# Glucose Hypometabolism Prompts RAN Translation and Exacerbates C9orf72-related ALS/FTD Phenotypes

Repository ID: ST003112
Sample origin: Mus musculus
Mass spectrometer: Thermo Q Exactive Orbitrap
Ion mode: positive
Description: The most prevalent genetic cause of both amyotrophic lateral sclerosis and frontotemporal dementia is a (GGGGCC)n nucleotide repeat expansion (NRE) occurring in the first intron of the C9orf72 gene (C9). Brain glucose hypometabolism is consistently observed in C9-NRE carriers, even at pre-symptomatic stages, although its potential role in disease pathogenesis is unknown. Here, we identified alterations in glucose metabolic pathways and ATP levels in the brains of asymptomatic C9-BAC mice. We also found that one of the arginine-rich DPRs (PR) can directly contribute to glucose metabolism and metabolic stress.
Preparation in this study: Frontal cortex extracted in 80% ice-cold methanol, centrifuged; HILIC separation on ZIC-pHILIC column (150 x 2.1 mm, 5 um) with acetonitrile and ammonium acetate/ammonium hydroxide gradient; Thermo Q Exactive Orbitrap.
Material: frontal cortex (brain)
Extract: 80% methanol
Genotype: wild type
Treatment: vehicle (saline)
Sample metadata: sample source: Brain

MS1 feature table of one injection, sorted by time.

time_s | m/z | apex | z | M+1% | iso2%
341 | 158.029 | 6.1e4 | - | - | -
341 | 322.908 | 4.7e4 | - | - | -
341 | 180.146 | 4.4e4 | - | - | -
341 | 187.180 | 3.0e4 | - | - | -
341 | 212.148 | 2.8e4 | - | - | -
341 | 244.931 | 2.6e4 | - | - | -
341 | 112.039 | 2.3e4 | - | - | -
342 | 87.044 | 1.1e5 | - | - | -
342 | 249.138 | 5.3e4 | - | - | -
342 | 217.014 | 4.3e4 | - | - | -
342 | 258.148 | 4.3e4 | - | - | -
342 | 189.138 | 4.3e4 | - | - | -
342 | 246.148 | 3.5e4 | - | - | -
342 | 173.116 | 3.4e4 | - | - | -
342 | 231.144 | 3.3e4 | - | - | -
342 | 165.102 | 2.3e4 | - | - | -
344 | 166.072 | 1.3e5 | - | - | -
344 | 114.080 | 3.2e4 | - | - | -
344 | 279.130 | 2.8e4 | - | - | -
344 | 230.230 | 2.5e4 | - | - | -
344 | 132.055 | 2.2e4 | - | - | -
345 | 146.111 | 1.1e5 | - | - | -
345 | 537.164 | 2.5e4 | - | - | -
345 | 247.003 | 2.5e4 | - | - | -
345 | 234.169 | 2.4e4 | - | - | -
345 | 219.012 | 2.2e4 | - | - | -
345 | 146.127 | 2.2e4 | - | - | -
346 | 149.070 | 5.6e4 | - | - | -
346 | 117.065 | 3.6e4 | - | - | -
346 | 206.027 | 2.4e4 | - | - | -
346 | 214.179 | 2.2e4 | - | - | -
348 | 208.096 | 6.5e4 | - | - | -
348 | 100.039 | 3.3e4 | - | - | -
348 | 207.077 | 2.9e4 | - | - | -
348 | 168.101 | 2.8e4 | - | - | -
348 | 170.080 | 2.6e4 | - | - | -
348 | 157.169 | 2.3e4 | - | - | -
349 | 160.169 | 5.0e4 | - | - | -
349 | 215.117 | 3.8e4 | - | - | -
349 | 106.971 | 2.1e4 | - | - | -
350 | 163.123 | 9.0e4 | - | - | -
350 | 75.100 | 2.3e4 | - | - | -
351 | 366.150 | 3.0e5 | 1 | 15 | -
351 | 253.092 | 8.0e4 | - | - | -
351 | 218.129 | 5.3e4 | - | - | -
351 | 188.106 | 5.0e4 | - | - | -
351 | 153.102 | 2.9e4 | - | - | -
351 | 172.096 | 2.8e4 | - | - | -
351 | 192.101 | 2.4e4 | - | - | -
351 | 191.117 | 2.4e4 | - | - | -
351 | 145.985 | 2.1e4 | - | - | -
353 | 311.145 | 1.8e5 | 1 | 16 | -
353 | 216.170 | 1.6e5 | - | - | -
353 | 159.091 | 3.7e4 | - | - | -
353 | 181.133 | 2.8e4 | - | - | -
353 | 241.165 | 2.3e4 | - | - | -
354 | 148.096 | 2.8e5 | 1 | 7 | -
354 | 323.137 | 6.7e4 | - | - | -
354 | 325.153 | 6.5e4 | - | - | -
354 | 302.174 | 4.4e4 | - | - | -
354 | 349.060 | 4.1e4 | - | - | -
354 | 134.081 | 3.4e4 | - | - | -
354 | 242.151 | 3.0e4 | - | - | -
354 | 79.989 | 2.9e4 | - | - | -
354 | 86.023 | 2.2e4 | - | - | -
354 | 175.122 | 2.1e4 | - | - | -
355 | 289.039 | 2.4e5 | 1 | 11 | 27
355 | 275.074 | 2.0e5 | 1 | 13 | -
355 | 196.107 | 1.3e5 | 1 | 17 | -
355 | 208.093 | 8.0e4 | - | - | -
355 | 479.190 | 7.6e4 | 1 | 23 | -
355 | 105.065 | 5.8e4 | - | - | -
355 | 477.174 | 4.5e4 | - | - | -
355 | 268.088 | 4.2e4 | - | - | -
355 | 311.021 | 4.0e4 | - | - | -
355 | 555.090 | 4.0e4 | - | - | -
355 | 268.118 | 3.9e4 | - | - | -
355 | 384.070 | 3.7e4 | - | - | -
355 | 268.091 | 3.4e4 | - | - | -
355 | 316.100 | 3.0e4 | - | - | -
355 | 533.108 | 3.0e4 | - | - | -
355 | 273.115 | 2.9e4 | - | - | -
355 | 141.127 | 2.7e4 | - | - | -
355 | 226.081 | 2.7e4 | - | - | -
355 | 443.039 | 2.3e4 | - | - | -
355 | 470.989 | 2.3e4 | - | - | -
355 | 327.066 | 2.2e4 | - | - | -
355 | 373.021 | 2.1e4 | - | - | -
357 | 268.131 | 2.1e5 | - | - | -
357 | 148.111 | 1.5e5 | - | - | -
357 | 126.091 | 1.1e5 | - | - | -
357 | 247.110 | 9.1e4 | - | - | -
357 | 210.079 | 8.0e4 | - | - | -
357 | 200.106 | 6.7e4 | - | - | -
357 | 190.179 | 5.5e4 | - | - | -
357 | 270.108 | 5.4e4 | - | - | -
357 | 232.060 | 3.7e4 | - | - | -
357 | 127.061 | 2.9e4 | - | - | -
357 | 371.031 | 2.8e4 | - | - | -
357 | 184.107 | 2.7e4 | - | - | -
357 | 255.133 | 2.7e4 | - | - | -
357 | 310.174 | 2.6e4 | - | - | -
357 | 126.074 | 2.5e4 | - | - | -
358 | 325.016 | 3.5e4 | - | - | -
358 | 113.034 | 3.5e4 | - | - | -
358 | 245.076 | 2.2e4 | - | - | -
358 | 257.148 | 2.1e4 | - | - | -
358 | 186.112 | 2.1e4 | - | - | -
359 | 146.980 | 1.8e5 | - | - | -
359 | 186.123 | 1.2e5 | - | - | -
359 | 270.147 | 1.1e5 | - | - | -
359 | 250.050 | 9.8e4 | - | - | -
359 | 190.107 | 5.7e4 | - | - | -
359 | 153.138 | 5.4e4 | - | - | -
359 | 305.013 | 5.0e4 | - | - | -
359 | 298.113 | 3.9e4 | - | - | -
359 | 334.141 | 3.4e4 | - | - | -
359 | 156.113 | 2.7e4 | - | - | -
359 | 162.112 | 2.2e4 | - | - | -
361 | 189.123 | 2.9e5 | 1 | 9 | -
361 | 143.117 | 1.1e5 | - | - | -
361 | 174.112 | 7.6e4 | - | - | -
361 | 176.127 | 5.5e4 | - | - | -
361 | 181.096 | 2.6e4 | - | - | -
361 | 153.076 | 2.3e4 | - | - | -
362 | 215.138 | 2.0e5 | 1 | 14 | -
362 | 291.042 | 1.5e5 | - | - | -
362 | 269.061 | 9.1e4 | - | - | -
362 | 189.073 | 6.5e4 | - | - | -
362 | 368.135 | 5.5e4 | - | - | -
362 | 255.080 | 4.2e4 | - | - | -
362 | 212.083 | 3.6e4 | - | - | -
362 | 109.076 | 3.3e4 | - | - | -
362 | 147.076 | 3.0e4 | - | - | -
362 | 162.008 | 2.7e4 | - | - | -
362 | 183.112 | 2.5e4 | - | - | -
362 | 253.117 | 2.3e4 | - | - | -
362 | 234.133 | 2.3e4 | - | - | -
362 | 147.112 | 2.2e4 | - | - | -
363 | 215.069 | 1.2e5 | 1 | 20 | -
363 | 139.122 | 7.7e4 | - | - | -
363 | 269.159 | 5.9e4 | - | - | -
363 | 231.169 | 5.5e4 | - | - | -
363 | 157.097 | 4.5e4 | - | - | -
363 | 89.071 | 3.4e4 | - | - | -
363 | 286.175 | 3.4e4 | - | - | -
363 | 257.098 | 3.0e4 | - | - | -
363 | 202.143 | 2.7e4 | - | - | -
363 | 199.107 | 2.6e4 | - | - | -
363 | 231.133 | 2.3e4 | - | - | -
363 | 106.086 | 2.3e4 | - | - | -
364 | 138.042 | 3.6e5 | - | - | -
364 | 121.039 | 1.8e5 | - | - | -
364 | 203.124 | 1.1e5 | - | - | -
364 | 276.179 | 8.6e4 | - | - | -
364 | 313.090 | 5.8e4 | - | - | -
364 | 174.148 | 5.0e4 | - | - | -
364 | 351.172 | 3.8e4 | - | - | -
364 | 175.044 | 2.9e4 | - | - | -
364 | 159.018 | 2.9e4 | - | - | -
364 | 185.021 | 2.6e4 | - | - | -
364 | 201.101 | 2.5e4 | - | - | -
364 | 209.117 | 2.5e4 | - | - | -
364 | 129.146 | 2.3e4 | - | - | -
366 | 310.146 | 2.4e5 | - | - | -
366 | 309.150 | 1.2e5 | - | - | -
366 | 314.086 | 1.2e5 | - | - | -
366 | 210.112 | 1.1e5 | - | - | -
366 | 132.065 | 5.6e4 | - | - | -
366 | 232.048 | 4.7e4 | - | - | -
366 | 213.159 | 2.5e4 | - | - | -
366 | 193.087 | 2.4e4 | - | - | -
366 | 243.169 | 2.1e4 | - | - | -
366 | 116.143 | 2.1e4 | - | - | -
367 | 250.104 | 2.7e5 | 1 | 11 | -
367 | 137.039 | 2.3e5 | - | - | -
367 | 404.141 | 1.1e5 | - | - | -
367 | 176.164 | 9.9e4 | - | - | -
367 | 142.086 | 5.3e4 | - | - | -
367 | 138.102 | 4.5e4 | - | - | -
367 | 414.119 | 4.3e4 | - | - | -
367 | 239.101 | 3.8e4 | - | - | -
367 | 260.159 | 3.7e4 | - | - | -
367 | 200.127 | 3.7e4 | - | - | -
367 | 127.111 | 3.2e4 | - | - | -
367 | 237.051 | 3.0e4 | - | - | -
367 | 140.081 | 2.7e4 | - | - | -
367 | 313.185 | 2.6e4 | - | - | -
367 | 413.123 | 2.4e4 | - | - | -
367 | 183.148 | 2.3e4 | - | - | -
367 | 239.993 | 2.2e4 | - | - | -
368 | 88.075 | 3.0e5 | - | - | -
368 | 146.153 | 9.6e4 | - | - | -
368 | 209.077 | 5.0e4 | - | - | -
368 | 165.110 | 4.0e4 | - | - | -
368 | 202.179 | 2.7e4 | - | - | -
368 | 128.081 | 2.7e4 | - | - | -
370 | 196.101 | 9.2e4 | - | - | -
370 | 202.991 | 9.1e4 | - | - | -
370 | 174.091 | 8.6e4 | - | - | -
370 | 209.101 | 7.8e4 | - | - | -
370 | 167.081 | 7.1e4 | - | - | -
370 | 224.113 | 4.5e4 | - | - | -
370 | 238.143 | 3.9e4 | - | - | -
370 | 143.125 | 2.7e4 | - | - | -
370 | 187.107 | 2.6e4 | - | - | -
370 | 164.091 | 2.4e4 | - | - | -
370 | 161.070 | 2.4e4 | - | - | -
370 | 274.080 | 2.1e4 | - | - | -
370 | 282.191 | 2.1e4 | - | - | -
371 | 154.072 | 2.4e5 | - | - | -
371 | 160.024 | 1.9e5 | - | - | -
371 | 252.144 | 1.2e5 | - | - | -
371 | 226.127 | 5.0e4 | - | - | -
371 | 307.150 | 4.3e4 | - | - | -
371 | 272.099 | 3.7e4 | - | - | -
371 | 97.039 | 3.5e4 | - | - | -
371 | 323.159 | 3.2e4 | - | - | -
371 | 223.107 | 2.8e4 | - | - | -
371 | 152.106 | 2.3e4 | - | - | -
371 | 179.069 | 2.3e4 | - | - | -
372 | 311.039 | 2.7e5 | 1 | 9 | -
372 | 137.038 | 1.2e5 | - | - | -
372 | 219.133 | 9.5e4 | - | - | -
372 | 244.132 | 8.1e4 | - | - | -
372 | 137.035 | 6.1e4 | - | - | -
372 | 137.036 | 5.1e4 | - | - | -
372 | 160.061 | 4.8e4 | - | - | -
372 | 218.965 | 2.8e4 | - | - | -
372 | 209.128 | 2.6e4 | - | - | -
372 | 203.117 | 2.3e4 | - | - | -
372 | 126.102 | 2.2e4 | - | - | -
373 | 180.101 | 2.2e5 | - | - | -
373 | 99.055 | 2.1e5 | - | - | -
373 | 208.132 | 1.8e5 | 1 | 16 | 31
373 | 222.148 | 1.3e5 | 1 | 20 | -
373 | 231.083 | 8.9e4 | - | - | -
373 | 201.051 | 6.4e4 | - | - | -
373 | 339.028 | 5.7e4 | - | - | -
373 | 159.033 | 5.6e4 | - | - | -
373 | 119.035 | 4.1e4 | - | - | -
373 | 134.060 | 2.6e4 | - | - | -
373 | 211.125 | 2.3e4 | - | - | -
373 | 147.055 | 2.1e4 | - | - | -
375 | 222.035 | 1.2e5 | - | - | -
375 | 196.983 | 1.1e5 | - | - | -
375 | 317.047 | 9.4e4 | - | - | -
375 | 296.062 | 8.6e4 | - | - | -
375 | 371.051 | 5.7e4 | - | - | -
375 | 175.998 | 4.1e4 | - | - | -
375 | 317.015 | 3.0e4 | - | - | -
375 | 161.031 | 2.5e4 | - | - | -
375 | 161.117 | 2.3e4 | - | - | -
376 | 84.080 | 1.4e5 | - | - | -
376 | 276.039 | 6.4e4 | - | - | -
376 | 295.046 | 4.6e4 | - | - | -
376 | 178.086 | 3.7e4 | - | - | -
377 | 279.067 | 3.7e4 | - | - | -
377 | 266.174 | 2.8e4 | - | - | -
377 | 191.163 | 2.5e4 | - | - | -
379 | 212.117 | 8.0e4 | - | - | -
379 | 83.063 | 3.1e4 | - | - | -
380 | 131.117 | 3.8e4 | - | - | -
381 | 121.072 | 1.4e5 | - | - | -
381 | 186.091 | 1.1e5 | - | - | -
381 | 203.062 | 8.1e4 | - | - | -
381 | 225.082 | 5.8e4 | - | - | -
381 | 240.133 | 3.2e4 | - | - | -
383 | 219.039 | 4.7e4 | - | - | -
383 | 244.088 | 4.5e4 | - | - | -
383 | 260.066 | 3.7e4 | - | - | -
383 | 189.101 | 3.5e4 | - | - | -
383 | 247.095 | 3.3e4 | - | - | -
383 | 286.150 | 2.8e4 | - | - | -
383 | 180.129 | 2.8e4 | - | - | -
384 | 200.033 | 2.2e5 | 1 | 9 | -
384 | 241.060 | 1.7e5 | 1 | 8 | -
384 | 184.056 | 9.8e4 | - | - | -
384 | 250.079 | 2.7e4 | - | - | -
384 | 94.065 | 2.7e4 | - | - | -
384 | 289.135 | 2.5e4 | - | - | -
385 | 165.102 | 3.0e5 | 1 | 9 | -
385 | 228.097 | 7.7e4 | - | - | -
385 | 178.116 | 2.5e4 | - | - | -
385 | 209.077 | 2.2e4 | - | - | -
387 | 225.032 | 2.5e4 | - | - | -
387 | 86.023 | 2.2e4 | - | - | -
387 | 316.079 | 2.1e4 | - | - | -
388 | 202.154 | 2.1e5 | 1 | 9 | -
388 | 185.107 | 9.8e4 | - | - | -
388 | 113.107 | 4.8e4 | - | - | -
388 | 98.060 | 2.5e4 | - | - | -
389 | 178.130 | 2.1e4 | - | - | -
391 | 139.097 | 1.9e5 | 1 | 7 | -
391 | 189.123 | 8.3e4 | - | - | -
391 | 140.070 | 2.6e4 | - | - | -
392 | 196.125 | 4.9e4 | - | - | -
392 | 244.110 | 4.7e4 | - | - | -
393 | 149.107 | 1.7e5 | - | - | -
393 | 120.101 | 1.5e5 | - | - | -
393 | 230.093 | 1.0e5 | - | - | -
393 | 166.078 | 7.5e4 | - | - | -
393 | 143.117 | 7.2e4 | - | - | -
393 | 190.085 | 6.7e4 | - | - | -
393 | 270.147 | 6.0e4 | - | - | -
393 | 139.086 | 5.5e4 | - | - | -
393 | 232.150 | 3.6e4 | - | - | -
393 | 167.117 | 3.1e4 | - | - | -
393 | 247.003 | 3.0e4 | - | - | -
393 | 171.091 | 2.8e4 | - | - | -
393 | 156.080 | 2.5e4 | - | - | -
393 | 150.077 | 2.3e4 | - | - | -
393 | 172.096 | 2.3e4 | - | - | -
393 | 173.078 | 2.3e4 | - | - | -
393 | 128.081 | 2.2e4 | - | - | -
394 | 243.169 | 2.3e5 | 1 | 10 | -
394 | 174.098 | 2.0e5 | - | - | -
394 | 222.128 | 8.7e4 | - | - | -
394 | 401.249 | 5.6e4 | - | - | -
394 | 202.085 | 4.2e4 | - | - | -
394 | 226.023 | 3.6e4 | - | - | -
394 | 115.123 | 3.6e4 | - | - | -
394 | 265.176 | 3.3e4 | - | - | -
394 | 412.166 | 2.6e4 | - | - | -
394 | 221.132 | 2.3e4 | - | - | -
394 | 151.122 | 2.2e4 | - | - | -
396 | 212.054 | 9.7e4 | - | - | -
396 | 363.704 | 7.4e4 | 2 | 53 | -
396 | 302.123 | 5.7e4 | - | - | -
396 | 131.049 | 4.5e4 | - | - | -
396 | 142.097 | 4.4e4 | - | - | -
396 | 149.059 | 4.2e4 | - | - | -
396 | 161.107 | 3.7e4 | - | - | -
396 | 192.101 | 2.5e4 | - | - | -
396 | 262.980 | 2.5e4 | - | - | -
396 | 197.129 | 2.4e4 | - | - | -
397 | 210.049 | 2.4e5 | 1 | 11 | -
397 | 118.065 | 1.1e5 | - | - | -
397 | 178.132 | 6.8e4 | - | - | -
397 | 292.052 | 3.9e4 | - | - | -
397 | 135.080 | 3.7e4 | - | - | -
397 | 215.138 | 3.7e4 | - | - | -
397 | 132.076 | 3.2e4 | - | - | -
397 | 169.060 | 3.1e4 | - | - | -
397 | 611.181 | 2.8e4 | - | - | -
397 | 251.075 | 2.4e4 | - | - | -
397 | 329.004 | 2.2e4 | - | - | -
397 | 393.295 | 2.1e4 | - | - | -
397 | 289.102 | 2.1e4 | - | - | -
397 | 392.286 | 2.1e4 | - | - | -
398 | 207.112 | 3.3e5 | - | - | -
398 | 144.080 | 1.0e5 | - | - | -
398 | 103.054 | 4.5e4 | - | - | -
398 | 167.083 | 3.7e4 | - | - | -
398 | 232.090 | 3.4e4 | - | - | -
398 | 245.148 | 3.0e4 | - | - | -
398 | 162.008 | 3.0e4 | - | - | -
398 | 397.109 | 2.5e4 | - | - | -
398 | 206.027 | 2.4e4 | - | - | -
398 | 196.118 | 2.3e4 | - | - | -
400 | 141.102 | 7.4e4 | - | - | -
400 | 151.144 | 6.1e4 | - | - | -
400 | 117.102 | 5.6e4 | - | - | -
400 | 212.102 | 4.2e4 | - | - | -
400 | 164.091 | 3.5e4 | - | - | -
400 | 162.112 | 2.8e4 | - | - | -
401 | 185.064 | 3.6e5 | 1 | 7 | -
401 | 128.953 | 1.8e5 | - | - | -
401 | 224.185 | 2.8e4 | - | - | -
402 | 120.065 | 7.3e4 | - | - | -
402 | 198.139 | 6.7e4 | - | - | -
402 | 185.114 | 6.3e4 | - | - | -
402 | 134.081 | 6.0e4 | - | - | -
402 | 208.989 | 5.6e4 | - | - | -
402 | 322.908 | 5.6e4 | - | - | -
402 | 240.158 | 5.3e4 | - | - | -
402 | 156.101 | 4.7e4 | - | - | -
404 | 204.107 | 2.6e5 | - | - | -
404 | 204.095 | 7.2e4 | - | - | -
404 | 204.045 | 6.9e4 | - | - | -
404 | 145.071 | 5.8e4 | - | - | -
404 | 166.054 | 4.5e4 | - | - | -
405 | 226.104 | 2.7e5 | - | - | -
406 | 132.096 | 1.1e5 | - | - | -
406 | 100.112 | 8.5e4 | - | - | -
406 | 289.135 | 5.5e4 | - | - | -
406 | 200.054 | 5.0e4 | - | - | -
406 | 216.160 | 4.4e4 | - | - | -
407 | 145.049 | 2.7e5 | - | - | -
407 | 85.028 | 2.3e5 | - | - | -
407 | 119.089 | 1.9e5 | - | - | -
407 | 177.110 | 4.6e4 | - | - | -
409 | 102.091 | 2.6e5 | - | - | -
409 | 106.086 | 2.4e5 | - | - | -
409 | 146.980 | 2.1e5 | - | - | -
409 | 176.065 | 1.4e5 | - | - | -
409 | 228.082 | 1.1e5 | - | - | -
409 | 104.992 | 8.9e4 | - | - | -
409 | 144.138 | 7.7e4 | - | - | -
409 | 268.111 | 4.2e4 | - | - | -
